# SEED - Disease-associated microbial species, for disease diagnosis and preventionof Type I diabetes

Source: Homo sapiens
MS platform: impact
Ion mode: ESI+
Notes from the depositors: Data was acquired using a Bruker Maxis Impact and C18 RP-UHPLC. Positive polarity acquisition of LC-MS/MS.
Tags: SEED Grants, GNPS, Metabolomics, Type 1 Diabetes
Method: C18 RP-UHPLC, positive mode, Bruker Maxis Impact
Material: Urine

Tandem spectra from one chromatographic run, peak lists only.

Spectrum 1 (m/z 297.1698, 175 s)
strong (>30%): 297.1678 261.1586
medium (5-30%): 279.1670 123.0532 233.1635 231.0530 295.1493 141.0642 251.1743 215.0218 249.0628 237.1582 102.0903 191.1544 202.1064 207.1434 121.0640 213.0419

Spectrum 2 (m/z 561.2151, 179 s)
strong (>30%): 387.1287 249.0624 231.0521
medium (5-30%): 388.1322 213.0418 250.0659 337.1004 405.1402
weak (<5%): 389.1395 232.0559

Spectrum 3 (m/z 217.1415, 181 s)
strong (>30%): 199.0622 199.1207 215.0208 197.0104 149.0123 178.9977 105.0415 155.0696 167.0217 95.0844 181.0500 131.0004 91.0528 203.0545
medium (5-30%): 198.9954 155.0379 105.0698 137.0944

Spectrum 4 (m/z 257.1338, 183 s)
strong (>30%): 217.0731 235.0839 199.0613 234.9482 105.0329
medium (5-30%): 215.0211 197.0110 215.0546 165.1371 257.1351 181.0501 233.0644 255.1681 237.1940 166.1472 178.9989 119.0844 237.1575

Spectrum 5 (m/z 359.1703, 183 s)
strong (>30%): 235.0831 217.0724
medium (5-30%): 199.0625 233.0671 218.0760 236.0864 215.0586 181.0530 163.0741
weak (<5%): 105.0328 359.1696 253.0922

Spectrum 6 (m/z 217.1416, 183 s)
strong (>30%): 199.0630 149.0099 130.9985 215.0208 155.0664 203.0572 181.0506
medium (5-30%): 98.9741 197.0074 151.0421 185.0464 215.0562 91.0547 167.0198 105.0345 81.0687 95.0840 173.0812

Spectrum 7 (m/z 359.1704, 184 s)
strong (>30%): 235.0829 217.0727 199.0622
medium (5-30%): 233.0674 236.0866 215.0572 105.0325 163.0735 181.0523 218.0760
weak (<5%): 253.0937 197.0475 359.1690

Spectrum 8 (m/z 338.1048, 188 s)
strong (>30%): 338.1048 215.0213 181.0466 323.1842 320.1996 134.0930 336.2170 105.0326 98.9743 70.0636 321.2173
medium (5-30%): 167.0679 232.0657 336.1738 153.0909 175.1185 223.0899 319.1975

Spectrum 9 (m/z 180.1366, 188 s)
strong (>30%): 123.0665 180.1365
medium (5-30%): 122.0835 120.0786 95.0720 174.9833 94.0630 125.0476 136.0746 121.0842 156.9741
weak (<5%): 91.0512 105.0332 124.0702 117.0386 123.0440 115.0030 95.0449

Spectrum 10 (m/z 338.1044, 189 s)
strong (>30%): 338.1033 105.0311 215.0180 197.0096 321.1725 336.2112
medium (5-30%): 232.0651 181.0470 178.0841 70.0638 319.1451 131.0487 320.1830 229.0402 167.0703 127.0366 81.0684 217.0684

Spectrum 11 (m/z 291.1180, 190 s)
strong (>30%): 291.1170 215.0209 197.0087
medium (5-30%): 178.9993 160.9906 202.1056 261.0992 289.1466 125.0593 109.1002 145.0493 207.0526 146.0929 181.0378 121.0643 220.1700 137.0569 161.0614

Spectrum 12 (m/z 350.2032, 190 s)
strong (>30%): 202.1062 145.0478 216.1200
medium (5-30%): 143.0931 123.1159 159.0638 102.0895 151.0389 99.0443 84.0800 81.0682 115.0373 203.1100 348.1729 146.0530 105.0310 228.1222 333.1753

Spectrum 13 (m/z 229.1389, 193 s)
strong (>30%): 229.1389
medium (5-30%): 197.0092 105.0696 105.0361 151.1078 215.0211 107.0842 149.0577 109.0626 133.0997 121.0622 145.0165 150.0644 81.0703 134.1004 95.0497
weak (<5%): 119.0832 79.0497

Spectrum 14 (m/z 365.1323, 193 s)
strong (>30%): 365.1335
medium (5-30%): 363.1817 167.0702 247.0843 345.1750 139.0492 349.1898 181.0474 347.1821 229.0746 121.0621 215.0182 98.9746 363.1330 120.0805 105.0340 350.2045 275.0769

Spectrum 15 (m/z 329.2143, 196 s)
strong (>30%): 149.0574 155.1048 327.2207 105.0322 329.2148 181.0459
medium (5-30%): 175.1159 137.0588 202.1053 227.1037 253.1213 193.1301 327.1741 95.0846 263.1738 145.0486 253.0798 239.1350

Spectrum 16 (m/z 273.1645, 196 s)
strong (>30%): 273.1638
medium (5-30%): 234.9492 181.0465 252.9578 151.0369 98.9746 193.1685
weak (<5%): 198.1804 105.0678 247.0817 151.0703 216.9376 149.0560 271.1419 158.9943 105.0342 245.0670 231.0876

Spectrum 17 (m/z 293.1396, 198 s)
strong (>30%): 293.1378 139.0497 207.0514 251.0764 215.0197 161.0628 197.0104 277.0924 233.0666 163.0261
medium (5-30%): 181.0393 249.1134 291.1205 271.1271 277.1885 185.0809 189.0424 179.0004

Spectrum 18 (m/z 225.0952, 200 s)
strong (>30%): 109.1002 151.1102 223.1284 123.0787 203.0568 97.0630 105.0318 133.1001 107.0835 121.1004 151.0696 95.0843 109.0629 174.9829 81.0687
medium (5-30%): 142.0637 185.0462 93.0690

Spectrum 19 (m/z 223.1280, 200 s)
strong (>30%): 223.1283 151.0678 203.0587
medium (5-30%): 185.0468 81.0685 105.0342 109.1003 215.0202 162.0280 142.0627 105.0681 197.0118 123.0796 179.0004 141.0221 107.0845 115.0045 133.0985

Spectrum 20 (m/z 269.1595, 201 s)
strong (>30%): 267.1539
medium (5-30%): 249.1435
weak (<5%): 269.1595

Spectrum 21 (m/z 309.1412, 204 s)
strong (>30%): 309.1415 139.0487
medium (5-30%): 291.1308 121.0380 307.1485 99.0798 245.0673 164.0690 136.0748
weak (<5%): 257.0933 265.1536 138.0897 105.0328 293.1830 227.0577 151.0713 215.0203 140.0528

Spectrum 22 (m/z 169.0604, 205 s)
strong (>30%): 167.1522 110.0819 109.0741 84.9582
medium (5-30%): 123.0893 130.9986 95.0583 149.0099 102.9677 111.0860 95.0841 98.9737 112.9907 167.0211 79.0532 81.0688 118.9976 124.0956

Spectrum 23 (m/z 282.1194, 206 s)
strong (>30%): 245.0671 125.0946 263.0776 227.0560 227.1257 97.0994
medium (5-30%): 189.1100 107.0834 171.1003 83.0844 245.1361 189.0411 209.0465 171.0320 207.0935 105.0682 98.9720 165.1371

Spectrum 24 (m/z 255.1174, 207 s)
strong (>30%): 235.1784 253.1877 153.1371 207.1833
medium (5-30%): 167.1151 193.1312 138.1129 181.1321 211.1424 253.1398 247.0845 234.9482 211.1054 151.1210 98.9741 203.0588 161.0005 233.0663

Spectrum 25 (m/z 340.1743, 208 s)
strong (>30%): 105.0325 163.0745 338.1044 340.1778 338.1630 169.0728 251.0772 263.0774 233.0649 337.6668 338.2121 181.0453 245.0691 181.1693
medium (5-30%): 167.0678 164.0683 247.0831 323.1876

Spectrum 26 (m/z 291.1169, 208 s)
strong (>30%): 291.1180
medium (5-30%): 245.0677 263.0778 227.0541 183.1103 189.0393 215.0224 105.0320 247.0789 105.0682 201.0418 274.1796
weak (<5%): 149.0950 289.1065 231.0551 245.0999 95.0466 228.0567

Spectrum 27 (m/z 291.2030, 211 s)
strong (>30%): 170.1156 178.0842 160.0741
medium (5-30%): 152.1053 132.0790 134.0946 171.1183 124.1107 179.0872 133.0860
weak (<5%): 136.0735 150.0894 96.0429 210.1471 164.1423 153.1080 161.0770 117.0565

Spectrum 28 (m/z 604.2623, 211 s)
strong (>30%): 415.1584 263.0769 245.0668
medium (5-30%): 416.1620 227.0565 264.0804 433.1682
weak (<5%): 417.1628 281.0873 246.0699

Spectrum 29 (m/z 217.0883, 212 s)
strong (>30%): 162.0762
medium (5-30%): 197.0093 105.0321 145.0746 171.0301 189.0402 91.0523 178.9995 209.0453 183.0304 153.0171 98.9737 119.0123 215.0166 157.0160 105.0695 175.0804 201.0418

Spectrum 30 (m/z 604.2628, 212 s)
strong (>30%): 415.1583 263.0768 245.0665
medium (5-30%): 416.1620 227.0567 264.0802 281.0865
weak (<5%): 433.1681 307.1474 417.1629 246.0696
